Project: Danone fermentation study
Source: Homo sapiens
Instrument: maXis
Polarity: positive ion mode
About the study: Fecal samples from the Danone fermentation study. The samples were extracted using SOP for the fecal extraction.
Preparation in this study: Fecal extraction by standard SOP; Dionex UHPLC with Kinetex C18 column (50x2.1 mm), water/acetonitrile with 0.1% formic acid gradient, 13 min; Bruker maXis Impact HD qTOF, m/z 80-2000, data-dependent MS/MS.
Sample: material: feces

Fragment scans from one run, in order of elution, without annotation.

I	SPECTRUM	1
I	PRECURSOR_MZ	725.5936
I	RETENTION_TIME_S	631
       m/z  INTENSITY
  117.0939         20
  284.2646         20
  369.3487         17
  401.2354         21
  685.4357        207
  686.4423         67
  687.4633         19
  706.1580         88
  706.4752         39
  706.8969         19
  707.4817         23
  722.5179         17
  722.6362         26
  723.4738         19
  723.5706         62
  723.6315         42
  723.8757         20
  725.5902       1000
$$$$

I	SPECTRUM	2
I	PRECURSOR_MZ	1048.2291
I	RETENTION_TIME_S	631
       m/z  INTENSITY
  561.3621         28
  621.4238         29
  677.4572         28
  679.4554         29
  795.5629         30
  851.5668         30
 1023.7070         52
 1024.1986         46
 1025.1847         33
 1044.2455         98
 1044.7300        137
 1044.9340         36
 1045.2408        221
 1045.5470         27
 1045.7379        164
 1046.2424         63
 1046.7043        855
 1048.2284       1000
$$$$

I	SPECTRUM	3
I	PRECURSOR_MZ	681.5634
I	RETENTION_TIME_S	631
       m/z  INTENSITY
   81.0306         65
   99.0817         49
  108.0889         40
  200.1188         41
  215.1456         44
  337.1031        627
  338.1050        123
  365.1375       1000
  366.1395        247
  367.1372         70
  495.2671         60
  616.5092         43
  678.4092        167
  678.5146        108
  679.4136        108
  679.4562         96
  679.5591         70
  681.5595        735
$$$$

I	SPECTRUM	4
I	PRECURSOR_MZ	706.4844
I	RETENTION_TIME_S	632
       m/z  INTENSITY
   81.0306         30
   87.0428         35
   99.0799         25
  117.0902         46
  175.1338         40
  267.1798         26
  305.8670         26
  306.2067         23
  325.2213         30
  365.1358        118
  366.1374         32
  389.2599         30
  699.4962         27
  703.8146         30
  704.1515         30
  704.5001         98
  704.8265         95
  706.4846       1000
$$$$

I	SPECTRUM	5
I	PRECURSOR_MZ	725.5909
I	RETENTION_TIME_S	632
       m/z  INTENSITY
   87.0442         30
  233.1711         14
  561.3729         13
  664.4669         14
  685.4328        167
  686.4480         99
  705.4713         11
  705.8047         17
  706.1533         43
  706.4869         73
  706.8199         26
  707.1631         29
  721.6096         23
  722.6207         23
  723.1712         18
  723.5717         66
  723.8332         26
  725.5902       1000
$$$$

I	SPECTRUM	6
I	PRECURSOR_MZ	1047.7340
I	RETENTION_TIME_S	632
       m/z  INTENSITY
   87.0435         52
   99.0795         27
  233.1823         23
  457.2773         22
  679.4622         33
  810.8685         21
 1023.6292         22
 1023.7034         48
 1024.2198         40
 1024.6945         22
 1044.2343         66
 1044.6333         22
 1044.7292        107
 1045.2394        122
 1045.7534        107
 1046.1279         21
 1046.1793         27
 1047.7208       1000
$$$$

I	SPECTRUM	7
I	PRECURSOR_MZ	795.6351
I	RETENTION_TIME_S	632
       m/z  INTENSITY
  101.0978        109
  117.0905        121
  267.1753        129
  409.2661        198
  447.2901        102
  467.3093        236
  496.3285         94
  496.8308         94
  505.3316        118
  525.3472        143
  554.3588         94
  554.8809        107
  583.3918        161
  621.4184         94
  737.5076        123
  747.4894        101
  793.4925        652
  795.6305       1000
$$$$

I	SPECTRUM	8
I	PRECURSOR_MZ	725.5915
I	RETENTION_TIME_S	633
       m/z  INTENSITY
  337.1022         12
  469.3570         16
  663.4476         12
  685.4362        112
  686.4345         42
  687.4523         20
  705.8154         14
  706.1526         42
  706.4886         43
  706.7426         12
  706.8131         22
  707.1516         15
  721.5999         18
  722.6466         18
  723.4868         19
  723.5785         24
  723.8441         24
  725.5910       1000
$$$$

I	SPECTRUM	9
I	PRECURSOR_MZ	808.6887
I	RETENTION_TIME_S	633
       m/z  INTENSITY
   87.0437         63
  157.1227         58
  283.2624       1000
  284.2663        225
  641.5109         76
  642.5151         54
  701.4924         43
  804.5569        101
  804.6364         72
  804.8869         45
  805.4741         47
  805.5237        144
  805.6407         87
  806.5445        109
  806.6450         66
  806.7179         46
  807.0448         41
  808.6854        447
$$$$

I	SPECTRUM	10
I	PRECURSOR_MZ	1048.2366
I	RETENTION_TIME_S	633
       m/z  INTENSITY
   81.0325         41
   87.0444         54
  548.3709         24
  621.4065         28
  679.4585         28
  720.4901         21
  882.5825         21
  912.6405         22
  970.6857         23
 1023.7108         24
 1024.2063         31
 1044.2258         69
 1044.7211        115
 1045.2323         92
 1045.7480        147
 1046.2473         80
 1046.7120        450
 1048.2334       1000
$$$$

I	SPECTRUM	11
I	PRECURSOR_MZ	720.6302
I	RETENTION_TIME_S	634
       m/z  INTENSITY
   87.0467         88
  142.9391         82
  215.1463        126
  283.2632       1000
  284.2669        307
  316.2073         96
  320.2244         78
  411.3524        104
  447.2908         75
  487.3191         82
  650.5599         86
  663.4653         98
  685.4489         86
  717.5292        108
  717.6047         93
  718.5226        103
  718.5959        256
  720.6293        680
$$$$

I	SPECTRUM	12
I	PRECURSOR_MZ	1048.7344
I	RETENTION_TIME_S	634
       m/z  INTENSITY
   87.0431         80
  175.1397         40
  447.2852         36
  737.5014         49
  795.5439         43
  796.5802         34
  853.5904         33
 1024.1990         33
 1037.2289         33
 1044.1505         39
 1044.2247         49
 1045.2520        175
 1045.7456        180
 1046.2526        107
 1046.4631         34
 1046.6959        436
 1047.2009        541
 1048.7317       1000
$$$$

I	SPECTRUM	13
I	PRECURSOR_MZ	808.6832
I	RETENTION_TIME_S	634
       m/z  INTENSITY
   85.0997         67
  206.1372         48
  226.9552         48
  283.2617       1000
  284.2654        241
  467.3094         65
  742.5360         55
  759.5153         54
  804.2269         67
  804.5648         68
  804.6514         84
  804.9019         70
  805.2174         65
  805.5248        141
  805.6286        199
  806.2206         61
  806.5413         82
  808.6879        386
$$$$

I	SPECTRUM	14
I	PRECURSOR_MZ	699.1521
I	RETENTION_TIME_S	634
       m/z  INTENSITY
   87.0439        548
  117.0892       1000
  186.1225        706
  219.0637        469
  233.1725        441
  247.8284        463
  267.1663        554
  351.2337        537
  380.2463        650
  389.2614        412
  409.2672        537
  438.7866        429
  447.2918        921
  496.3212        582
  505.3295        435
  629.4415        441
  679.4551        418
  697.4509        622
$$$$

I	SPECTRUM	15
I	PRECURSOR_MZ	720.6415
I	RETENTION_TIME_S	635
       m/z  INTENSITY
   87.0424         52
  101.0689        124
  118.0979         49
  127.0308         43
  133.0847         71
  283.2635       1000
  284.2702        113
  298.2010         43
  337.1026         48
  588.5398         53
  651.5623         61
  667.4291         61
  681.7731         55
  685.4414         84
  717.5624        152
  718.4850         64
  718.6131         93
  720.6359        648
$$$$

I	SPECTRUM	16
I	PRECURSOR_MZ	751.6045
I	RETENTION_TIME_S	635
       m/z  INTENSITY
  361.2405         41
  467.2820         42
  526.3544         43
  681.5570         42
  682.5801         58
  706.8340         46
  707.4999         39
  747.4847         90
  748.5076         69
  748.6307         80
  748.8713         49
  749.0132         57
  749.5121        135
  749.5666         61
  749.6356         46
  749.8436         69
  750.0173         72
  751.6029       1000
$$$$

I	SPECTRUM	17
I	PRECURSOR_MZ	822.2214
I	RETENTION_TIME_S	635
       m/z  INTENSITY
   87.0465        129
  117.0924         83
  226.9493         56
  258.1613         66
  786.5444         62
  792.7785         57
  802.8901        250
  803.2306        195
  803.5588        144
  803.9287         57
  818.5865         94
  818.6324         84
  819.6042         59
  819.9093        243
  820.2317        320
  820.4630         59
  820.5598        329
  822.2287       1000
$$$$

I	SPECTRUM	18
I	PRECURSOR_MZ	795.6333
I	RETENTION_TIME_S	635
       m/z  INTENSITY
  117.0911        114
  247.8282         64
  267.1743         72
  409.2683         67
  438.7947         75
  467.3070         96
  467.8076         75
  505.3362         72
  554.8705         87
  582.3989         72
  621.4272         91
  641.4461         68
  737.5034         82
  747.4924         63
  791.5322         74
  792.5425         71
  793.4990        486
  795.6320       1000
$$$$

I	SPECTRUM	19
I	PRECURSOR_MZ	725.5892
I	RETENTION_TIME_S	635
       m/z  INTENSITY
   81.0312          9
   87.0447         13
  229.1452         12
  284.2654         23
  469.3523         11
  685.4344        101
  686.4398         40
  706.1579         38
  706.4913         47
  706.8226         18
  722.5046         21
  722.5904         10
  722.6349         24
  723.1693         13
  723.4854         22
  723.5659         39
  723.8311         12
  725.5902       1000
$$$$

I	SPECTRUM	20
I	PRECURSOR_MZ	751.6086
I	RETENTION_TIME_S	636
       m/z  INTENSITY
  468.3023         59
  497.3711         59
  626.0563         55
  681.5793         58
  696.1376         72
  706.4890         86
  706.7950         82
  748.1825        125
  748.5027        296
  748.5811        105
  748.8483         68
  749.1810         76
  749.4232         64
  749.4987        157
  749.5536        130
  749.6036         75
  749.8412         71
  751.6046       1000
$$$$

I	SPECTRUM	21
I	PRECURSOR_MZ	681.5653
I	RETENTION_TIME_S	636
       m/z  INTENSITY
   87.0446         27
  247.8304         25
  337.1059        411
  338.1088        117
  341.2238         28
  351.7473         28
  365.1369        723
  366.1399        122
  367.1382         28
  615.5001         97
  616.4893         51
  663.4668         42
  678.4085        118
  678.5242         70
  679.4175         35
  679.4641         35
  679.5722         56
  681.5650       1000
$$$$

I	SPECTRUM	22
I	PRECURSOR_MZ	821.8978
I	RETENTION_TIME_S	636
       m/z  INTENSITY
   87.0428        222
  101.0695         47
  502.3799         50
  591.3604         46
  646.4272         58
  655.9494         49
  704.5244         77
  787.0356         50
  802.8866        115
  803.2057         94
  803.5560         79
  814.8922         57
  818.2573         67
  818.6108         81
  819.8910        146
  820.1633         62
  820.2327        307
  821.8888       1000
$$$$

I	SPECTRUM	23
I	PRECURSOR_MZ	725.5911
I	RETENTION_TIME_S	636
       m/z  INTENSITY
   87.0426         21
  284.2700         18
  401.2294         11
  588.5212         16
  685.4449         75
  686.4364         53
  705.4854          8
  706.1555         30
  706.4959         41
  706.8104         13
  721.6398         11
  722.6503         11
  723.1538         11
  723.1912         12
  723.4982         18
  723.5744         24
  723.8378         30
  725.5908       1000
$$$$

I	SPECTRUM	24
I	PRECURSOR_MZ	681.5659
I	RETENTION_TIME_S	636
       m/z  INTENSITY
  101.0722         29
  337.1054        304
  338.1120         68
  365.0789         22
  365.1374        656
  366.1414        204
  367.1398         39
  495.2671         40
  554.3538         21
  615.4939         80
  616.5027         44
  678.4198        149
  678.4902         33
  679.4068         46
  679.4600         35
  679.5099         29
  679.5485         33
  681.5649       1000
$$$$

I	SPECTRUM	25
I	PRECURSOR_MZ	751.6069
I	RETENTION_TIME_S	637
       m/z  INTENSITY
  156.0938         34
  255.2094         34
  292.2009         33
  615.5074         93
  616.5140         58
  681.5483         38
  704.5353         53
  706.4927         46
  725.5086         32
  747.4930         53
  747.6566         33
  748.1640         37
  748.5161        114
  748.8478         45
  749.4991         89
  749.5914         52
  749.8395         56
  751.6069       1000
$$$$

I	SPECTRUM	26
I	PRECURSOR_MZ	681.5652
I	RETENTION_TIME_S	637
       m/z  INTENSITY
  117.0910         21
  337.1031        229
  338.1054         58
  365.1361        408
  366.1384        102
  367.1327         15
  438.2962         23
  439.2029         14
  447.2984         18
  615.5006        100
  616.4516         14
  616.4962         37
  663.4500         17
  678.4164         54
  678.5256         15
  679.4777         28
  679.5403         38
  681.5669       1000
$$$$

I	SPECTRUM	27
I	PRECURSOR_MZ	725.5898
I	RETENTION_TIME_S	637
       m/z  INTENSITY
  101.0980          9
  229.1416         10
  284.2658         27
  401.2279         13
  663.4478         12
  685.4374         91
  686.4445         49
  687.4520         17
  706.1420         16
  706.4920         48
  707.1508         10
  721.6155         11
  722.6387         17
  723.1767         15
  723.5257         25
  723.5858         22
  723.8471         27
  725.5918       1000
$$$$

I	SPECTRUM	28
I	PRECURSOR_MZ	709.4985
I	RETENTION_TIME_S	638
       m/z  INTENSITY
  117.0901         18
  337.2691         15
  365.1349        144
  366.1406         40
  641.5104        239
  642.5183         94
  643.5156         36
  705.8069         33
  705.9906         20
  706.1509        775
  706.4875       1000
  706.5995         16
  706.8201        697
  707.1533        391
  707.4895        174
  707.5756         55
  707.6561         18
  707.8282         51
$$$$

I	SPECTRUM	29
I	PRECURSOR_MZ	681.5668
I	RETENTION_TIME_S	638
       m/z  INTENSITY
  284.2670         12
  325.2130         15
  337.1055        156
  338.1122         28
  365.1374        257
  366.1392         77
  367.1481         12
  615.4942         51
  641.9380         10
  664.4528         11
  677.4152         13
  678.4185         43
  678.5145         20
  678.5980         11
  679.3970         16
  679.4648         18
  679.5561         25
  681.5653       1000
$$$$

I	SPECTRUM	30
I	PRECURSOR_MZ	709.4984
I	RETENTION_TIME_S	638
       m/z  INTENSITY
   90.9752         20
  365.1364        148
  366.1458         28
  641.5116        324
  642.5132        149
  643.5228         32
  705.4562         24
  705.6594         17
  705.8050         46
  706.1494       1000
  706.3583         19
  706.4856        961
  706.8203        764
  707.1548        344
  707.4914        110
  707.5698         61
  707.8121         59
  709.4960         21
$$$$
